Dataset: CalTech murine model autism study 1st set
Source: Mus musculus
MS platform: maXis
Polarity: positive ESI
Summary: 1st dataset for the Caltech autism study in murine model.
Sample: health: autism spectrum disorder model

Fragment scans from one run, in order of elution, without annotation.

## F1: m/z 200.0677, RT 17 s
(136.0594 | 9.3), (138.0527 | 6.2)
(140.0204 | 8.3), (140.0659 | 40.4)
(140.9145 | 8.8), (140.9925 | 27.2)
(142.9808 | 6.7), (146.1009 | 6.5)
(177.0141 | 6.0), (198.0867 | 4.1)
(200.0694 | 100.0)

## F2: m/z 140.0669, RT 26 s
(96.0793 | 19.6), (98.9749 | 19.4)
(121.1020 | 4.4), (140.0663 | 100.0)

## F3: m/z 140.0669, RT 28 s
(96.0767 | 8.7), (98.9723 | 33.0)
(116.9847 | 7.4), (140.0670 | 100.0)

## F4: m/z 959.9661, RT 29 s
(119.0467 | 11.3), (136.0607 | 14.7)
(174.0233 | 8.9), (175.0011 | 16.8)
(176.0930 | 9.2), (203.1774 | 12.0)
(231.0405 | 10.3), (232.0926 | 9.6)
(264.0287 | 9.9), (307.0384 | 11.0)
(348.0707 | 10.6), (349.0795 | 12.0)
(349.9308 | 11.0), (365.1602 | 8.9)
(386.0556 | 11.6), (387.9481 | 8.6)
(447.1673 | 8.6), (473.1712 | 12.7)
(485.9817 | 11.6), (487.1530 | 9.6)
(505.9689 | 10.3), (613.1606 | 18.8)
(655.6768 | 13.4), (668.5260 | 13.0)
(712.1422 | 12.0), (866.7963 | 12.0)
(957.9957 | 10.3), (959.9692 | 100.0)

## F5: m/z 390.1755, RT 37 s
(84.0428 | 9.4), (91.0519 | 8.8)
(123.0434 | 13.5), (130.0509 | 11.0)
(136.0723 | 67.9), (137.0778 | 16.0)
(144.9444 | 8.8), (148.0742 | 10.1)
(153.0449 | 12.9), (163.0600 | 12.0)
(165.0181 | 8.8), (165.0534 | 100.0)
(166.0588 | 10.7), (166.0862 | 13.2)
(180.0327 | 8.8), (180.0531 | 12.0)
(182.0773 | 92.8), (183.0833 | 17.3)
(184.9676 | 8.8), (198.9637 | 9.7)
(238.8353 | 14.8), (250.8953 | 9.4)
(259.0356 | 14.1), (287.0695 | 9.4)
(298.0080 | 11.6), (317.9359 | 11.3)
(323.0187 | 8.8), (337.1867 | 9.4)

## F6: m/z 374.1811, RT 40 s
(120.0797 | 50.1), (121.0825 | 5.2)
(122.0850 | 3.9), (123.0557 | 17.7)
(129.1008 | 4.6), (145.0478 | 4.6)
(149.0589 | 5.0), (150.0546 | 5.2)
(164.0060 | 6.8), (166.0856 | 100.0)
(167.0855 | 8.5), (172.9424 | 3.6)
(186.9937 | 4.7), (204.9858 | 4.6)
(218.0824 | 4.6), (228.0716 | 4.4)
(245.0205 | 4.1), (254.1071 | 3.9)
(270.9218 | 4.2), (274.1021 | 4.2)
(282.9165 | 4.9), (283.1465 | 4.2)
(285.0742 | 4.1), (311.0745 | 5.4)
(315.9908 | 3.7), (325.9164 | 4.7)
(326.9990 | 5.0), (347.0495 | 4.2)

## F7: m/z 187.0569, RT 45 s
(84.9584 | 7.4), (86.0974 | 29.8)
(98.9739 | 71.6), (112.0892 | 14.0)
(113.9408 | 14.9), (113.9615 | 14.0)
(116.9848 | 11.6), (117.9635 | 11.2)
(134.9967 | 17.7), (139.9808 | 10.2)
(139.9993 | 23.3), (140.9606 | 14.4)
(141.9445 | 15.8), (142.1295 | 9.8)
(142.9999 | 28.8), (145.0056 | 18.1)
(146.0180 | 14.4), (147.0131 | 12.1)
(157.9892 | 13.0), (158.0116 | 57.7)
(161.0044 | 11.2), (162.9931 | 21.9)
(163.0180 | 45.6), (169.1176 | 12.6)
(169.9999 | 8.4), (176.0198 | 12.1)
(181.0284 | 10.7), (187.0577 | 100.0)

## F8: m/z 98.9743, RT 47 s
(98.0622 | 4.4), (98.9734 | 100.0)

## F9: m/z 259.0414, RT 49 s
(95.0745 | 17.2), (98.9746 | 63.6)
(114.0467 | 13.6), (114.9527 | 26.3)
(116.9886 | 17.7), (127.0746 | 12.1)
(130.0575 | 15.1), (134.9963 | 13.1)
(141.0928 | 16.2), (147.0609 | 17.7)
(154.9395 | 12.1), (155.9759 | 27.3)
(158.0067 | 15.7), (158.9928 | 27.8)
(166.0796 | 12.1), (173.0791 | 16.7)
(174.9850 | 19.7), (177.0053 | 100.0)
(178.1639 | 16.2), (179.9217 | 13.1)
(195.0187 | 66.2), (200.0103 | 13.6)
(215.9909 | 16.2), (221.8863 | 12.6)
(223.0538 | 16.2), (238.0273 | 14.6)
(241.0504 | 12.6), (259.0454 | 21.2)

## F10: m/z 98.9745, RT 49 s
(80.9709 | 4.7), (98.9745 | 100.0)

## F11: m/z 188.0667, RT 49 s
(86.0969 | 18.3), (98.9739 | 56.9)
(100.9939 | 14.4), (110.0111 | 21.6)
(114.0505 | 13.7), (116.9869 | 46.4)
(128.9837 | 12.4), (141.0009 | 15.0)
(142.9566 | 13.7), (142.9990 | 34.0)
(143.1162 | 30.7), (143.9750 | 8.5)
(146.9982 | 33.3), (159.0050 | 11.8)
(159.9777 | 18.3), (160.9843 | 14.4)
(170.0752 | 13.1), (179.0337 | 36.6)
(188.0691 | 100.0)

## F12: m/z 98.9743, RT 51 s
(97.9625 | 8.2), (98.9742 | 100.0)

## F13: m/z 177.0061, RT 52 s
(84.0461 | 4.7), (91.9473 | 10.2)
(98.9735 | 100.0), (103.0033 | 12.4)
(116.9733 | 10.7), (121.0505 | 7.2)
(130.9952 | 7.7), (132.9547 | 7.2)
(134.0785 | 9.4), (135.0031 | 6.6)
(142.0644 | 6.3), (142.9369 | 5.5)
(144.0105 | 12.7), (151.9717 | 6.3)
(157.9726 | 9.9), (158.0475 | 5.8)
(158.9967 | 49.3), (160.0016 | 9.6)
(160.0748 | 41.3), (160.1058 | 9.6)
(161.0092 | 6.3), (161.0294 | 6.9)
(161.0712 | 7.2), (162.0217 | 7.7)
(169.9323 | 6.6), (172.9560 | 5.0)
(177.0062 | 23.7)

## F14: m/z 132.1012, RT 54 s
(77.0335 | 7.8), (85.0209 | 8.1)
(86.0985 | 20.1), (87.0976 | 5.4)
(90.9435 | 3.6), (103.0533 | 30.3)
(103.9947 | 8.4), (104.0555 | 7.8)
(120.0216 | 7.5), (132.0989 | 100.0)

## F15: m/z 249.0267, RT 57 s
(98.9747 | 11.1), (112.0775 | 11.1)
(116.9880 | 15.3), (141.1095 | 14.8)
(144.0672 | 8.3), (146.0752 | 9.3)
(150.0442 | 12.0), (159.0084 | 10.7)
(160.0147 | 10.7), (176.0381 | 11.1)
(177.1261 | 9.7), (179.0222 | 8.8)
(180.9855 | 10.2), (184.0967 | 15.7)
(184.9637 | 14.8), (185.0990 | 13.0)
(186.9366 | 8.3), (188.0700 | 9.7)
(189.0118 | 66.7), (191.0078 | 12.0)
(204.0344 | 11.1), (204.0498 | 10.2)
(206.9803 | 26.9), (207.0146 | 100.0)
(217.2139 | 11.1), (227.9395 | 9.7)
(230.1152 | 10.2), (237.7907 | 18.1)

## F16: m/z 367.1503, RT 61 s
(137.0454 | 43.0), (156.0799 | 29.0)
(158.0671 | 27.5), (166.0854 | 24.5)
(169.0620 | 17.0), (184.0753 | 18.5)
(188.0719 | 23.0), (192.0912 | 17.5)
(203.1364 | 19.5), (208.0731 | 26.0)
(222.9682 | 20.5), (230.0770 | 41.0)
(235.0090 | 30.0), (246.1753 | 22.0)
(247.1058 | 51.0), (253.0244 | 27.0)
(258.1113 | 20.0), (275.0626 | 19.0)
(276.1235 | 29.0), (291.9768 | 20.0)
(294.1414 | 22.0), (295.0324 | 25.5)
(307.2718 | 16.5), (314.0987 | 34.5)
(342.9275 | 20.0), (349.1628 | 16.5)
(351.1284 | 17.5), (367.1512 | 100.0)

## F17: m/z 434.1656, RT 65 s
(120.0786 | 3.1), (137.0437 | 100.0)
(138.0473 | 10.0), (208.9773 | 3.2)
(269.0897 | 14.6)

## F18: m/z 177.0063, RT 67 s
(98.9739 | 100.0), (99.9799 | 19.6)
(114.9497 | 12.1), (116.9820 | 52.9)
(119.0501 | 10.0), (133.9814 | 10.8)
(133.9941 | 13.7), (134.9842 | 12.5)
(148.9431 | 8.8), (150.0029 | 8.3)
(153.0173 | 8.8), (157.9722 | 15.8)
(158.9931 | 25.4), (159.0124 | 23.8)
(160.0776 | 15.4), (165.0186 | 12.9)
(177.0058 | 29.2)

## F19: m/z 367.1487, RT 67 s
(103.0428 | 9.1), (144.0782 | 15.1)
(156.0839 | 16.6), (158.0579 | 8.9)
(166.0953 | 10.9), (170.0659 | 23.7)
(183.0671 | 21.4), (184.0715 | 28.0)
(188.0693 | 19.7), (201.1019 | 9.1)
(202.0862 | 12.9), (219.9557 | 9.1)
(230.0800 | 29.7), (231.0887 | 8.9)
(235.0149 | 14.3), (247.0206 | 9.1)
(247.1041 | 21.1), (250.9821 | 10.6)
(253.0214 | 32.0), (254.0808 | 18.3)
(296.1012 | 11.4), (306.0794 | 10.0)
(307.0500 | 12.0), (323.0139 | 13.1)
(332.1133 | 15.4), (349.1389 | 16.3)
(350.1261 | 15.1), (367.1492 | 100.0)

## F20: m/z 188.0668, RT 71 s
(86.0943 | 8.3), (98.9728 | 25.2)
(106.0250 | 5.5), (113.9610 | 2.9)
(115.9535 | 4.4), (116.9628 | 3.4)
(116.9852 | 16.5), (125.9834 | 3.9)
(127.9568 | 6.6), (130.0428 | 3.7)
(134.9947 | 2.7), (139.9994 | 6.0)
(141.9527 | 3.1), (143.0048 | 7.7)
(145.0733 | 2.0), (146.0112 | 4.3)
(146.9972 | 6.6), (152.9289 | 4.1)
(153.0060 | 4.6), (161.0168 | 11.6)
(165.0052 | 3.1), (188.0670 | 100.0)

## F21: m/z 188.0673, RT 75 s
(86.0951 | 6.0), (97.9697 | 4.0)
(98.9742 | 21.0), (100.9909 | 12.3)
(115.9952 | 6.5), (116.9870 | 16.5)
(127.9468 | 3.2), (128.9815 | 4.4)
(129.9691 | 4.6), (129.9830 | 3.8)
(132.0986 | 11.3), (141.9615 | 6.0)
(143.0003 | 7.7), (143.1157 | 17.9)
(146.9942 | 7.7), (147.9333 | 3.4)
(160.9500 | 4.6), (160.9750 | 5.2)
(161.0104 | 19.0), (163.0166 | 5.4)
(165.0026 | 4.0), (169.1019 | 5.4)
(183.0194 | 4.6), (188.0674 | 100.0)

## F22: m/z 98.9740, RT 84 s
(80.9549 | 3.3), (98.9742 | 100.0)

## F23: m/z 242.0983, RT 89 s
(98.9757 | 7.6), (108.0418 | 10.5)
(110.9715 | 7.6), (115.0338 | 8.1)
(116.9824 | 5.4), (120.9823 | 5.4)
(132.9557 | 6.5), (135.1151 | 5.9)
(136.9296 | 9.7), (138.9596 | 7.0)
(139.9767 | 7.3), (140.0029 | 20.8)
(140.9661 | 4.6), (153.9719 | 5.1)
(158.9903 | 15.9), (160.0753 | 5.1)
(172.9430 | 6.7), (174.9878 | 4.9)
(176.0244 | 5.1), (177.0080 | 31.3)
(184.0510 | 6.2), (195.0139 | 6.2)
(197.1284 | 7.3), (213.1564 | 4.9)
(218.0107 | 8.1), (218.0349 | 4.6)
(225.0767 | 5.4), (242.0969 | 100.0)

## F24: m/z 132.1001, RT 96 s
(86.0931 | 8.3), (90.9462 | 13.5)
(98.9750 | 19.2), (120.0045 | 4.5)
(124.9445 | 7.9), (132.0988 | 100.0)

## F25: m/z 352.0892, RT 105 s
(97.0273 | 13.6), (112.0496 | 100.0)
(113.0530 | 7.7), (124.9932 | 6.4)
(132.0095 | 6.7), (135.0033 | 6.4)
(178.0003 | 5.9), (178.0756 | 5.9)
(190.0185 | 7.7), (195.0223 | 9.3)
(216.0290 | 8.3), (218.0697 | 6.4)
(223.0334 | 6.4), (223.1612 | 5.9)
(255.0097 | 8.3), (275.9969 | 8.8)
(276.0764 | 8.0), (279.0648 | 8.8)
(291.0663 | 8.3), (293.0659 | 7.5)
(295.0522 | 5.9), (295.1944 | 12.8)
(306.0235 | 7.2), (307.0447 | 5.9)
(308.9504 | 8.3), (312.0325 | 8.0)
(322.0533 | 7.2), (352.0866 | 17.1)

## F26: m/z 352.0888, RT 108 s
(86.1018 | 13.1), (97.0273 | 70.8)
(112.0484 | 100.0), (113.0321 | 12.8)
(132.0770 | 7.7), (137.0602 | 7.0)
(140.0674 | 7.4), (149.0135 | 6.7)
(164.9576 | 6.4), (170.0577 | 9.1)
(173.0308 | 7.7), (186.0090 | 5.4)
(202.8829 | 11.1), (220.0037 | 5.4)
(226.0509 | 17.1), (230.9431 | 7.7)
(249.0108 | 5.7), (256.9391 | 7.7)
(267.8898 | 7.0), (285.9940 | 13.1)
(292.0315 | 9.1), (300.0551 | 8.4)
(306.9764 | 6.7), (314.1652 | 7.7)
(322.0600 | 9.7), (323.9373 | 8.7)
(339.3630 | 8.1), (352.0901 | 17.1)

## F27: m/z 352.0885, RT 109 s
(97.0283 | 34.8), (112.0487 | 100.0)
(113.0536 | 12.7), (120.0772 | 6.5)
(122.0243 | 7.3), (135.0064 | 6.2)
(140.9878 | 7.6), (165.0062 | 5.7)
(198.9727 | 7.0), (219.9420 | 8.9)
(227.0647 | 5.9), (241.0000 | 7.8)
(252.0636 | 6.5), (272.0424 | 9.4)
(279.8050 | 5.9), (281.0486 | 11.3)
(281.0851 | 7.3), (290.9986 | 6.2)
(295.1328 | 8.1), (298.9178 | 7.0)
(310.0301 | 7.0), (310.9872 | 6.2)
(312.9700 | 9.4), (326.9845 | 7.0)
(334.0011 | 7.0), (335.0217 | 6.7)
(349.2265 | 8.6), (349.7809 | 6.7)

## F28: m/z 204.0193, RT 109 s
(90.0519 | 11.5), (98.9736 | 100.0)
(100.0201 | 12.6), (125.9819 | 15.3)
(130.9653 | 10.3), (132.0105 | 9.5)
(132.9499 | 19.5), (135.0001 | 8.8)
(142.9563 | 16.4), (143.9516 | 10.7)
(144.9812 | 34.4), (146.0277 | 11.8)
(150.9732 | 30.9), (155.8533 | 9.9)
(158.0110 | 14.9), (158.9710 | 40.8)
(159.0026 | 17.6), (159.9810 | 13.4)
(160.0206 | 8.8), (163.0155 | 38.5)
(176.9844 | 24.0), (177.0105 | 40.1)
(181.0296 | 9.5), (181.9913 | 10.3)
(187.0902 | 9.2), (194.9960 | 13.7)
(195.0163 | 27.9), (199.0083 | 10.7)

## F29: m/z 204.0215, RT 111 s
(83.0186 | 8.4), (88.0374 | 11.0)
(98.9751 | 62.5), (102.9671 | 8.7)
(114.9427 | 8.0), (116.9847 | 17.4)
(131.9939 | 8.0), (132.9565 | 12.7)
(140.0002 | 31.1), (144.9806 | 8.0)
(157.9725 | 14.4), (158.9727 | 100.0)
(158.9913 | 37.5), (159.9791 | 9.4)
(160.0035 | 10.4), (169.9322 | 13.7)
(173.0414 | 13.4), (174.0187 | 10.0)
(175.9699 | 8.7), (176.0032 | 12.4)
(176.9830 | 58.2), (177.0053 | 40.1)
(177.0562 | 8.4), (180.0158 | 10.7)
(181.0031 | 12.4), (181.0282 | 10.4)
(183.0789 | 12.7), (195.0178 | 16.4)

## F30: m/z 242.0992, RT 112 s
(98.9751 | 100.0), (112.0475 | 27.4)
(116.9816 | 26.3), (122.0253 | 24.2)
(140.0031 | 38.9), (142.9682 | 28.4)
(148.9720 | 18.9), (151.9787 | 25.3)
(156.1941 | 17.9), (158.9989 | 38.9)
(159.0302 | 31.6), (159.9706 | 24.2)
(161.0334 | 42.1), (173.9777 | 45.3)
(177.0048 | 40.0), (182.0281 | 28.4)
(182.9373 | 31.6), (195.0189 | 29.5)
(197.1656 | 18.9), (201.0210 | 20.0)
(222.9693 | 24.2)
